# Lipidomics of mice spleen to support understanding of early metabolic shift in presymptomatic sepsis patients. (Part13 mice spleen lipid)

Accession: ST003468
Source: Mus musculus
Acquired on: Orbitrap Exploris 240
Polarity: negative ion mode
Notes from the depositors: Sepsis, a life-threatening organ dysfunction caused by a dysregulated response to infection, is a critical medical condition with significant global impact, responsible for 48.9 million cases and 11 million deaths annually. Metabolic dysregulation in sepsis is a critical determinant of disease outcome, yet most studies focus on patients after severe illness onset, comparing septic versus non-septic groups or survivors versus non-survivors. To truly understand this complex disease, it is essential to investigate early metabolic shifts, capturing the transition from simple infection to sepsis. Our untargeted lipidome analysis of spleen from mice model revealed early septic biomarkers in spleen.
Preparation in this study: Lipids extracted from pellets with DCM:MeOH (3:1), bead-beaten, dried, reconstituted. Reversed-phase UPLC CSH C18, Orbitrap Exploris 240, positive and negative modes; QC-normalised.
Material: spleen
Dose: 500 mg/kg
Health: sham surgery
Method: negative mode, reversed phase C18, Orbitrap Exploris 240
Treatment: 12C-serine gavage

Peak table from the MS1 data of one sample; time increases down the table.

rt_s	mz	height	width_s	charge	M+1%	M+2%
637	641.107	1.1e6	8	1	54	37
637	801.126	5.4e5	10	-	-	-
637	1069.217	2.4e5	10	-	-	-
638	945.183	3.2e5	9	1	70	52
638	953.231	2.7e5	17	-	-	-
639	792.553	2.0e6	10	1	45	15
639	1124.171	1.8e6	12	1	102	94
639	1176.168	4.0e5	12	-	-	-
639	944.185	3.2e5	7	-	-	-
639	878.132	7.2e5	12	-	-	-
639	1144.082	4.6e5	20	-	-	-
639	880.125	3.5e5	8	1	52	19
639	943.184	2.7e5	10	-	-	-
639	860.541	2.1e5	9	-	-	-
641	1177.172	2.9e5	10	-	-	-
641	840.612	2.9e5	12	-	-	-
641	1103.118	2.1e5	12	-	-	-
641	1109.107	1.7e6	31	1	72	-
641	876.146	1.3e6	10	-	-	-
641	803.105	1.1e6	9	1	75	66
641	1011.201	9.9e5	10	1	100	84
641	879.127	6.1e5	9	-	-	-
641	1142.083	5.1e5	32	-	-	-
641	1003.168	3.0e5	9	-	-	-
642	877.136	1.0e6	12	-	-	-
642	1001.172	2.1e5	9	-	-	-
643	875.145	1.3e6	11	-	-	-
643	1141.081	2.6e5	15	-	-	-
643	971.192	2.4e5	11	-	-	-
643	1143.083	3.5e5	24	-	-	-
643	1002.172	2.2e5	8	-	-	-
643	1004.167	2.1e5	10	-	-	-
644	1129.172	2.8e5	11	1	60	-
644	1079.188	2.2e5	9	-	-	-
644	1136.064	2.9e5	9	1	84	-
645	1138.063	3.9e5	9	1	76	-
645	1147.088	2.8e5	14	1	95	-
654	988.046	4.7e5	10	1	62	47
654	986.049	3.6e5	10	1	84	-
654	996.077	2.9e5	10	1	85	-
655	764.581	1.5e6	14	1	42	12
655	744.139	9.1e5	11	-	-	-
655	745.138	7.2e5	11	1	41	-
655	977.152	4.9e5	9	1	79	69
655	801.126	3.8e5	10	1	71	47
656	891.176	5.0e5	10	1	84	-
656	998.076	3.3e5	9	1	52	35
656	1132.133	5.2e5	12	-	-	-
656	810.527	2.5e5	12	1	57	-
658	1131.131	5.5e5	13	-	-	-
658	299.002	2.3e5	106	-	-	-
659	210.950	5.9e5	138	-	-	-
659	1133.132	5.5e5	12	1	72	-
659	744.545	3.6e5	11	-	-	-
660	856.606	5.8e5	12	1	52	-
660	953.122	1.2e6	14	1	91	85
660	880.501	2.2e5	12	1	46	-
661	1071.167	1.7e6	10	1	99	99
661	256.955	4.5e5	121	-	-	-
661	493.242	2.7e5	104	-	-	-
662	1063.136	4.7e5	24	1	67	53
662	1142.155	4.4e5	23	1	61	-
662	1061.138	3.5e5	25	1	101	-
662	1163.054	2.2e5	15	1	62	-
663	1139.154	6.7e5	23	1	94	101
663	1088.159	4.5e5	26	1	100	93
663	818.531	3.3e5	11	1	50	-
663	1152.028	2.2e5	27	-	-	-
664	774.544	1.8e6	12	1	49	-
666	1161.056	2.2e5	13	-	-	-
666	221.842	4.7e5	104	-	-	-
666	221.025	3.5e5	105	-	-	-
666	1162.054	3.3e5	12	-	-	-
666	239.949	2.8e5	5	-	-	-
666	1040.128	2.3e5	8	1	78	74
668	790.596	2.1e6	16	1	49	13
668	1208.059	3.5e5	13	1	75	-
668	1206.061	2.7e5	23	-	-	-
668	1021.186	2.2e5	21	-	-	-
669	1113.140	2.3e5	20	-	-	-
669	983.205	3.7e5	11	1	87	85
669	935.111	2.5e5	26	-	-	-
670	1030.158	7.7e5	13	1	48	-
670	1189.135	4.4e5	22	-	-	-
670	936.112	2.4e5	15	1	85	66
672	1198.030	7.2e5	13	1	81	66
672	1196.031	4.7e5	12	1	96	-
672	1190.135	3.0e5	21	1	54	-
672	1207.061	2.5e5	22	-	-	-
672	1188.003	2.4e5	13	1	81	82
673	1187.135	4.6e5	24	1	96	-
673	776.558	5.2e5	26	-	-	-
679	777.563	2.5e5	20	-	-	-
681	1071.169	1.1e6	13	1	94	-
683	1073.167	1.1e6	12	1	65	-
683	996.077	1.6e6	12	-	-	-
683	1006.105	6.0e5	12	1	71	67
683	1000.073	5.9e5	12	-	-	-
683	1010.128	4.0e5	13	1	75	-
683	1070.114	2.5e5	12	-	-	-
